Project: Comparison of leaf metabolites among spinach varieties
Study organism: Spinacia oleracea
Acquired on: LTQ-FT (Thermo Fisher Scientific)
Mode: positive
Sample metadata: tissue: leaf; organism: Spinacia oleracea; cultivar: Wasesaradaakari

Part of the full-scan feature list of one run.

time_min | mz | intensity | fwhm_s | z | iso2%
42.25 | 610.268 | 4.9e3 | 21 | - | -
42.25 | 390.762 | 3.8e3 | 11 | - | -
42.30 | 389.771 | 1.2e4 | 8 | - | -
42.30 | 377.035 | 6.7e3 | 29 | - | -
42.33 | 390.278 | 3.8e4 | 27 | - | -
42.33 | 915.604 | 1.3e4 | 9 | - | -
42.33 | 747.517 | 1.2e4 | 8 | - | -
42.33 | 394.335 | 1.2e4 | 15 | - | -
42.35 | 811.381 | 8.5e3 | 99 | - | -
42.35 | 390.261 | 6.7e3 | 23 | - | -
42.35 | 378.278 | 5.9e3 | 15 | - | -
42.35 | 955.666 | 4.6e3 | 9 | - | -
42.40 | 778.477 | 2.4e4 | 14 | - | -
42.43 | 389.772 | 1.3e4 | 8 | - | -
42.43 | 757.573 | 9.7e3 | 37 | - | -
42.45 | 410.256 | 9.6e3 | 27 | - | -
42.45 | 390.261 | 7.8e3 | 9 | - | -
42.48 | 614.499 | 6.3e3 | 11 | - | -
42.53 | 390.780 | 2.0e4 | 26 | - | -
42.53 | 745.558 | 7.6e3 | 11 | - | -
42.56 | 389.271 | 2.7e4 | 47 | - | -
42.56 | 470.357 | 7.8e3 | 17 | - | -
42.56 | 338.335 | 4.5e3 | 14 | - | -
42.61 | 780.481 | 1.3e4 | 18 | - | -
42.61 | 1495.682 | 1.3e4 | 37 | - | -
42.61 | 390.285 | 1.3e4 | 8 | - | -
42.61 | 810.398 | 1.0e4 | 9 | - | -
42.61 | 409.248 | 7.9e3 | 22 | - | -
42.66 | 389.252 | 5.1e3 | 26 | - | -
42.68 | 610.269 | 4.7e3 | 11 | - | -
42.71 | 266.232 | 2.5e4 | 14 | - | -
42.71 | 806.570 | 1.5e4 | 16 | - | -
42.71 | 877.039 | 1.0e4 | 13 | - | -
42.71 | 394.336 | 8.4e3 | 14 | - | -
42.71 | 189.018 | 7.9e3 | 9 | - | -
42.74 | 782.547 | 2.8e4 | 10 | - | -
42.74 | 235.182 | 1.9e4 | 10 | - | -
42.74 | 782.592 | 4.8e3 | 10 | - | -
42.76 | 259.517 | 6.7e3 | 14 | - | -
42.76 | 779.591 | 6.4e3 | 10 | - | -
42.76 | 780.373 | 6.0e3 | 10 | - | -
42.79 | 376.031 | 2.3e4 | 83 | - | -
42.79 | 878.548 | 1.5e4 | 39 | - | -
42.79 | 390.286 | 1.4e4 | 8 | - | -
42.79 | 189.018 | 1.1e4 | 11 | - | -
42.79 | 843.454 | 1.1e4 | 27 | - | -
42.82 | 304.641 | 8.1e3 | 34 | - | -
42.82 | 260.177 | 6.6e3 | 16 | - | -
42.84 | 1389.832 | 2.2e4 | 86 | - | -
42.84 | 260.189 | 8.7e3 | 34 | - | -
42.84 | 390.262 | 7.0e3 | 13 | - | -
42.87 | 541.282 | 1.7e4 | 23 | - | -
42.87 | 480.309 | 1.2e4 | 19 | - | -
42.87 | 359.076 | 8.3e3 | 11 | - | -
42.90 | 1386.814 | 1.8e4 | 96 | 1 | -
42.90 | 968.631 | 1.5e4 | 6 | - | -
42.90 | 259.517 | 6.0e3 | 14 | - | -
42.92 | 768.556 | 7.7e3 | 14 | - | -
42.92 | 937.635 | 5.9e3 | 9 | - | -
42.95 | 488.773 | 2.6e4 | 24 | - | -
42.95 | 1279.209 | 1.2e4 | 22 | - | -
42.95 | 852.806 | 1.1e4 | 12 | - | -
42.97 | 480.283 | 1.0e4 | 19 | - | -
43.00 | 382.029 | 1.7e4 | 28 | - | -
43.00 | 249.206 | 1.4e4 | 62 | - | -
43.00 | 756.585 | 8.5e3 | 39 | - | -
43.00 | 783.551 | 7.9e3 | 17 | - | -
43.00 | 745.558 | 7.0e3 | 12 | - | -
43.00 | 1118.658 | 5.9e3 | 17 | - | -
43.02 | 390.780 | 2.4e4 | 31 | - | -
43.02 | 389.266 | 1.2e4 | 14 | - | -
43.10 | 488.271 | 4.9e4 | 105 | - | -
43.10 | 236.184 | 4.7e4 | 71 | - | -
43.10 | 777.544 | 3.1e4 | 83 | - | -
43.10 | 376.031 | 3.1e4 | 28 | - | -
43.10 | 1388.828 | 2.4e4 | 91 | - | -
43.10 | 878.046 | 1.5e4 | 59 | - | -
43.10 | 954.664 | 1.5e4 | 54 | 1 | -
43.10 | 477.311 | 1.3e4 | 28 | - | -
43.10 | 390.255 | 6.0e3 | 28 | - | -
43.10 | 259.511 | 5.4e3 | 20 | - | -
43.13 | 1119.727 | 4.8e4 | 202 | - | -
43.13 | 654.510 | 3.8e4 | 89 | - | -
43.13 | 376.042 | 3.5e4 | 43 | - | -
43.13 | 266.233 | 2.7e4 | 70 | - | -
43.13 | 956.564 | 2.5e4 | 62 | - | -
43.13 | 389.773 | 2.3e4 | 73 | - | -
43.13 | 142.097 | 1.8e4 | 39 | - | -
43.13 | 594.495 | 1.3e4 | 28 | - | -
43.13 | 188.019 | 1.2e4 | 31 | - | -
43.13 | 976.551 | 1.2e4 | 22 | - | -
43.13 | 390.259 | 1.1e4 | 81 | - | -
43.15 | 778.570 | 4.4e4 | 78 | 1 | -
43.15 | 810.400 | 1.2e4 | 18 | - | -
43.15 | 877.039 | 1.1e4 | 6 | - | -
43.18 | 783.564 | 4.8e4 | 87 | - | -
43.18 | 260.187 | 1.4e4 | 45 | - | -
43.18 | 614.470 | 1.4e4 | 71 | - | -
43.18 | 776.557 | 1.0e4 | 20 | - | -
43.18 | 613.444 | 8.0e3 | 51 | - | -
